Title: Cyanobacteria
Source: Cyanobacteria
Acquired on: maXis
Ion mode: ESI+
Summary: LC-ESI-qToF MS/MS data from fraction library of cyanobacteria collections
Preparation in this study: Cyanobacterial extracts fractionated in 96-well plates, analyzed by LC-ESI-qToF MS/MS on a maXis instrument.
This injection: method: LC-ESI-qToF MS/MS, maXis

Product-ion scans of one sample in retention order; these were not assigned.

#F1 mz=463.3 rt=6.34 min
52.7 (3.4)
128.0 (2.6)
142.7 (4.3)
156.1 (6.1)
171.1 (2.8)
175.6 (5.0)
180.0 (3.4)
182.8 (3.4)
188.1 (2.7)
194.9 (3.2)
210.0 (2.6)
215.1 (4.9)
230.1 (2.9)
241.9 (2.9)
248.9 (2.8)
260.0 (2.8)
264.9 (3.1)
273.4 (2.8)
310.0 (2.7)
326.9 (2.9)
333.2 (3.7)
337.1 (3.3)
338.2 (3.0)
342.9 (2.7)
347.1 (2.8)
363.1 (3.1)
373.1 (2.7)
377.2 (9.9)
378.2 (2.7)
383.8 (3.0)
394.9 (2.9)
395.3 (3.7)
397.2 (3.2)
408.6 (2.7)
420.9 (3.1)
463.3 (100.0)

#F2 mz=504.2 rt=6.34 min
135.0 (11.7)
164.1 (10.1)
168.1 (10.1)
192.1 (9.1)
215.0 (9.4)
215.1 (8.2)
230.1 (9.4)
242.9 (10.8)
243.1 (8.2)
261.1 (11.9)
283.1 (13.6)
287.2 (14.5)
288.2 (8.2)
356.8 (8.9)
359.2 (12.2)
370.6 (10.3)
371.2 (12.4)
380.3 (8.4)
381.2 (9.4)
381.2 (8.7)
388.0 (8.2)
416.8 (8.2)
419.3 (8.2)
421.2 (11.0)
421.4 (9.1)
424.2 (9.6)
438.9 (10.1)
439.2 (8.4)
444.2 (8.7)
461.2 (8.4)
484.3 (11.9)
491.3 (10.1)
502.4 (16.6)
504.1 (9.6)
504.2 (9.8)
504.3 (100.0)

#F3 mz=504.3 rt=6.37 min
87.8 (6.8)
135.1 (4.7)
164.1 (8.3)
186.1 (4.8)
195.1 (6.2)
206.8 (4.8)
225.0 (5.8)
231.2 (7.1)
259.4 (5.8)
303.2 (6.6)
307.2 (6.8)
327.6 (4.7)
347.9 (6.0)
356.7 (6.2)
359.2 (5.2)
360.8 (5.8)
361.0 (5.1)
375.1 (6.2)
381.2 (5.9)
417.1 (5.8)
419.2 (5.2)
421.2 (5.4)
429.2 (5.4)
437.2 (6.8)
440.2 (5.4)
455.5 (7.5)
467.0 (5.4)
468.3 (6.7)
478.6 (7.3)
479.5 (5.5)
483.2 (5.1)
485.4 (5.0)
504.3 (100.0)
504.5 (4.4)

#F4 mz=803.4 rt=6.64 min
159.0 (6.7)
160.0 (8.1)
226.9 (7.5)
234.1 (5.5)
294.9 (6.0)
321.2 (5.8)
361.2 (7.1)
384.9 (5.7)
425.3 (9.1)
498.1 (7.3)
534.9 (5.7)
580.3 (6.8)
605.8 (7.8)
608.8 (5.8)
609.1 (6.0)
644.0 (6.0)
654.6 (6.0)
676.4 (57.6)
677.4 (23.5)
678.4 (6.8)
678.5 (6.7)
681.3 (7.5)
714.8 (5.8)
720.0 (6.7)
725.8 (7.6)
730.7 (6.7)
735.7 (6.5)
744.8 (7.0)
746.0 (8.3)
746.8 (5.8)
786.2 (9.4)
803.5 (100.0)
803.6 (5.2)

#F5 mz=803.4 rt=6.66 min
226.9 (6.7)
234.1 (7.2)
245.0 (7.0)
269.0 (7.7)
273.2 (6.2)
333.2 (8.9)
354.9 (8.2)
421.2 (8.2)
426.1 (5.9)
430.0 (7.2)
430.9 (5.9)
450.9 (8.1)
494.9 (8.2)
507.1 (5.9)
530.9 (7.2)
579.3 (7.9)
612.4 (7.4)
649.1 (6.4)
654.8 (7.4)
659.9 (6.2)
661.7 (6.2)
676.4 (25.2)
677.4 (10.9)
678.4 (11.7)
689.4 (6.9)
689.4 (6.5)
690.4 (6.5)
707.1 (6.2)
732.7 (9.2)
735.3 (7.2)
747.3 (7.4)
763.4 (8.2)
771.0 (7.0)
789.8 (7.2)
803.5 (100.0)
803.6 (6.2)

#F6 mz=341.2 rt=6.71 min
67.0 (3.0)
75.9 (3.5)
106.1 (4.4)
121.1 (4.0)
179.2 (3.6)
188.9 (3.3)
199.0 (3.1)
203.0 (4.6)
207.1 (3.5)
215.0 (3.4)
237.8 (3.2)
243.1 (3.5)
244.1 (2.8)
254.2 (3.4)
263.1 (3.5)
268.2 (3.0)
269.6 (3.8)
278.0 (3.1)
283.3 (3.2)
284.8 (2.9)
286.0 (3.8)
286.1 (3.4)
292.9 (3.0)
293.1 (2.8)
294.4 (3.3)
296.2 (3.0)
299.3 (3.8)
299.9 (3.1)
305.2 (3.7)
315.9 (3.7)
321.1 (3.0)
338.1 (3.4)
339.0 (3.0)
341.1 (3.8)
341.2 (4.3)
341.3 (100.0)

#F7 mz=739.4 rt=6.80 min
133.0 (7.9)
153.0 (10.5)
159.0 (9.2)
172.1 (11.1)
174.1 (9.2)
199.2 (12.7)
234.1 (16.2)
262.9 (9.2)
267.8 (8.5)
289.2 (8.7)
319.0 (9.4)
355.9 (9.8)
363.9 (10.3)
365.1 (13.3)
366.1 (17.2)
390.3 (9.2)
396.1 (11.6)
405.2 (9.0)
413.3 (8.5)
414.1 (8.7)
426.8 (9.0)
459.4 (9.0)
466.9 (9.0)
529.3 (15.5)
529.4 (10.7)
552.1 (16.8)
624.3 (8.5)
626.4 (46.9)
627.4 (17.2)
628.4 (13.3)
629.4 (10.9)
670.3 (9.2)
671.9 (10.0)
690.8 (8.5)
737.3 (9.8)
739.5 (100.0)

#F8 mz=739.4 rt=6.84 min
167.1 (1.5)
168.1 (1.5)
234.1 (4.6)
252.1 (1.8)
288.2 (1.5)
289.2 (1.4)
335.7 (1.4)
348.2 (1.5)
350.9 (1.5)
397.2 (1.5)
415.2 (1.4)
429.6 (1.4)
498.3 (1.4)
499.3 (1.5)
500.3 (1.4)
517.3 (1.5)
518.3 (2.3)
519.3 (1.6)
529.3 (3.6)
530.3 (1.4)
530.4 (1.4)
542.8 (1.4)
550.8 (1.4)
569.7 (1.7)
612.4 (5.9)
613.4 (3.7)
626.4 (40.3)
627.4 (13.6)
628.4 (3.1)
639.4 (1.8)
652.4 (1.5)
689.0 (1.5)
728.2 (1.6)
739.5 (100.0)
739.6 (1.9)
739.7 (1.4)

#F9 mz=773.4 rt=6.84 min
129.0 (6.8)
134.0 (5.9)
159.0 (10.5)
268.1 (4.7)
269.1 (4.8)
274.1 (5.8)
287.0 (5.9)
294.9 (6.3)
318.9 (6.7)
327.2 (5.5)
345.2 (5.3)
357.1 (5.1)
376.3 (4.8)
383.2 (8.1)
385.9 (5.0)
423.7 (5.2)
434.8 (5.8)
439.3 (5.0)
506.8 (5.8)
517.8 (5.8)
549.3 (6.2)
573.8 (4.7)
585.8 (5.6)
632.5 (5.7)
645.0 (5.9)
646.3 (38.8)
646.4 (5.1)
647.3 (15.1)
648.4 (6.1)
659.4 (5.7)
682.8 (7.4)
687.3 (4.8)
694.2 (5.2)
773.0 (5.9)
773.1 (6.1)
773.4 (100.0)

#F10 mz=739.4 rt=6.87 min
51.8 (2.4)
160.0 (2.4)
181.3 (2.4)
207.1 (2.4)
227.0 (3.5)
234.1 (4.5)
243.2 (2.8)
276.2 (2.5)
288.2 (3.7)
325.2 (2.7)
348.2 (2.7)
379.1 (2.7)
379.1 (2.7)
379.2 (2.4)
383.2 (2.9)
397.3 (2.6)
398.2 (3.1)
409.3 (2.7)
415.3 (3.9)
433.2 (2.7)
435.2 (3.0)
462.8 (3.0)
529.3 (4.3)
530.3 (3.4)
612.4 (12.1)
613.4 (5.8)
615.9 (2.5)
626.4 (45.7)
627.4 (16.1)
639.4 (4.8)
651.7 (2.7)
694.9 (2.5)
723.3 (2.8)
739.1 (2.7)
739.3 (3.4)
739.5 (100.0)

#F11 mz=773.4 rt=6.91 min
133.0 (0.9)
227.0 (1.4)
268.1 (1.2)
274.1 (1.4)
286.1 (1.3)
288.9 (0.9)
306.0 (0.8)
362.9 (1.1)
362.9 (1.1)
383.2 (1.0)
395.2 (1.6)
401.2 (1.1)
404.3 (1.1)
413.2 (1.0)
421.1 (1.1)
447.1 (1.1)
498.9 (0.9)
531.3 (0.9)
538.3 (1.6)
549.3 (1.6)
570.8 (1.0)
598.7 (0.9)
635.8 (0.9)
646.3 (13.3)
646.6 (0.9)
647.3 (6.2)
648.4 (2.8)
659.4 (1.9)
660.4 (1.0)
666.4 (1.0)
687.6 (1.2)
691.9 (1.1)
695.2 (1.1)
729.5 (1.0)
731.2 (1.0)
773.4 (100.0)

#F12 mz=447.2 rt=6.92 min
108.0 (7.2)
126.0 (5.1)
154.1 (4.9)
171.1 (5.4)
186.1 (5.7)
197.1 (5.3)
199.1 (5.8)
210.1 (5.6)
213.1 (6.5)
241.1 (5.3)
248.9 (4.9)
335.2 (4.7)
365.2 (4.9)
371.2 (4.3)
394.6 (6.9)
395.2 (7.4)
406.2 (4.9)
423.2 (4.4)
427.8 (6.5)
445.3 (15.2)
447.3 (100.0)
